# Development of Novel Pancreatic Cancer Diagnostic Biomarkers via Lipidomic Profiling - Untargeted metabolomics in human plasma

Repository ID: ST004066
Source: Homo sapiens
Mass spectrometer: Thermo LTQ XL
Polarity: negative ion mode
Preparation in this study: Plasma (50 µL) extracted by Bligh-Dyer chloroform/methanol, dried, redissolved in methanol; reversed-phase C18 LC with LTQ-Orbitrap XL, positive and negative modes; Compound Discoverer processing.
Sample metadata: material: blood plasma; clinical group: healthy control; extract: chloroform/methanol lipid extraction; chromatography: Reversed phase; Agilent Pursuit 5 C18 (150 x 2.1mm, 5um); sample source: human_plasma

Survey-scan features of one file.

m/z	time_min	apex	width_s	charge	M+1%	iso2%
420.2	1.70	3.7e6	12	-	-	-
375.2	1.70	1.1e5	5	-	-	-
421.3	1.74	8.8e5	12	-	-	-
374.2	1.74	5.2e5	11	-	-	-
239.1	1.77	3.0e5	7	-	-	-
221.8	1.86	1.1e5	9	-	-	-
255.8	1.87	2.5e5	15	-	-	-
152.9	1.87	1.7e5	23	-	-	-
150.9	1.87	1.7e5	24	-	-	-
219.8	1.87	1.6e5	12	-	-	-
91.0	1.95	8.9e5	2	-	-	-
257.8	1.95	2.5e5	15	-	-	-
164.9	1.95	2.1e5	72	-	-	-
191.1	2.04	6.1e5	7	-	-	-
293.2	2.04	4.4e5	9	-	-	-
91.0	2.05	1.1e6	8	-	-	-
103.0	2.05	6.7e5	69	-	-	-
105.0	2.05	2.4e5	74	-	-	-
97.0	2.05	1.2e5	31	-	-	-
329.2	2.05	1.0e5	6	-	-	-
89.0	2.13	1.2e5	37	-	-	-
344.0	2.15	6.2e4	6	-	-	-
166.9	2.15	6.0e4	7	-	-	-
390.2	2.18	6.2e4	4	-	-	-
228.9	2.21	7.1e4	27	-	-	-
119.9	2.28	6.2e4	4	-	-	-
91.0	2.32	1.8e6	3	-	-	-
213.0	2.32	2.2e5	106	-	-	-
170.9	2.32	1.6e5	57	-	-	-
232.9	2.32	1.0e5	46	-	-	-
169.0	2.32	9.8e4	64	-	-	-
160.9	2.32	9.6e4	23	-	-	-
267.1	2.42	1.2e5	8	-	-	-
265.1	2.61	1.9e5	10	-	-	-
91.0	2.68	7.0e5	3	-	-	-
233.2	2.68	3.1e5	7	-	-	-
297.2	2.68	1.6e5	14	-	-	-
91.0	2.75	1.8e6	3	-	-	-
175.0	2.75	3.9e5	69	-	-	-
242.9	2.75	1.7e5	57	-	-	-
141.0	2.75	1.5e5	6	-	-	-
159.0	2.75	1.0e5	48	-	-	-
215.2	2.79	9.4e4	9	-	-	-
239.2	2.81	9.5e4	6	-	-	-
91.0	2.86	8.1e5	4	-	-	-
238.9	2.86	1.4e5	59	-	-	-
229.2	2.86	6.7e4	6	-	-	-
321.2	2.88	6.9e4	5	-	-	-
311.2	2.93	4.3e5	12	1	19	-
391.3	3.10	6.7e6	7	1	26	3
427.3	3.10	1.1e6	6	1	25	-
91.0	3.10	6.6e5	8	-	-	-
459.3	3.10	3.9e5	8	1	27	-
429.3	3.10	3.7e5	6	1	22	-
449.3	3.10	1.9e5	8	-	-	-
454.3	3.10	1.3e5	4	-	-	-
241.2	3.18	1.3e5	6	-	-	-
325.2	3.19	7.2e5	10	1	18	-
250.1	3.20	6.5e5	6	1	17	-
293.2	3.20	1.6e5	8	-	-	-
164.9	3.20	6.1e4	4	-	-	-
113.0	3.27	2.1e6	10	-	-	-
91.0	3.27	7.8e5	2	-	-	-
181.0	3.27	4.2e5	17	-	-	-
249.0	3.27	3.0e5	22	-	-	-
105.0	3.27	1.7e5	10	-	-	-
242.9	3.27	1.5e5	17	-	-	-
238.9	3.27	1.5e5	21	-	-	-
170.9	3.27	1.4e5	13	-	-	-
316.9	3.27	1.1e5	17	-	-	-
229.2	3.27	1.0e5	26	-	-	-
159.0	3.27	9.1e4	24	-	-	-
187.1	3.31	6.5e4	9	-	-	-
323.2	3.32	6.1e5	4	-	-	-
313.1	3.32	2.9e5	4	-	-	-
277.2	3.32	1.6e5	5	-	-	-
315.1	3.32	1.1e5	5	-	-	-
267.2	3.35	7.2e4	2	-	-	-
339.2	3.39	5.3e5	10	1	22	-
297.2	3.39	9.6e4	8	-	-	-
169.0	3.45	5.1e4	18	-	-	-
243.2	3.46	1.2e5	14	-	-	-
257.2	3.49	1.1e5	28	-	-	-
512.3	3.52	3.2e5	5	1	21	-
586.3	3.53	2.3e5	5	1	31	-
498.3	3.54	6.2e4	4	-	-	-
238.9	3.60	4.6e4	6	-	-	-
316.9	3.60	4.5e4	5	-	-	-
538.3	3.66	3.1e5	6	1	28	-
378.2	3.66	8.8e4	5	-	-	-
473.3	3.68	4.4e5	7	1	29	-
269.2	3.68	4.6e4	6	-	-	-
249.1	3.74	1.1e5	4	-	-	-
145.1	3.76	5.4e4	10	-	-	-
91.0	3.77	3.3e5	13	-	-	-
612.3	3.77	2.9e5	5	1	32	-
271.2	3.77	1.0e5	51	-	-	-
524.3	3.79	3.3e5	5	1	30	27
588.3	3.79	3.1e5	5	1	31	-
500.3	3.82	2.2e5	5	1	30	-
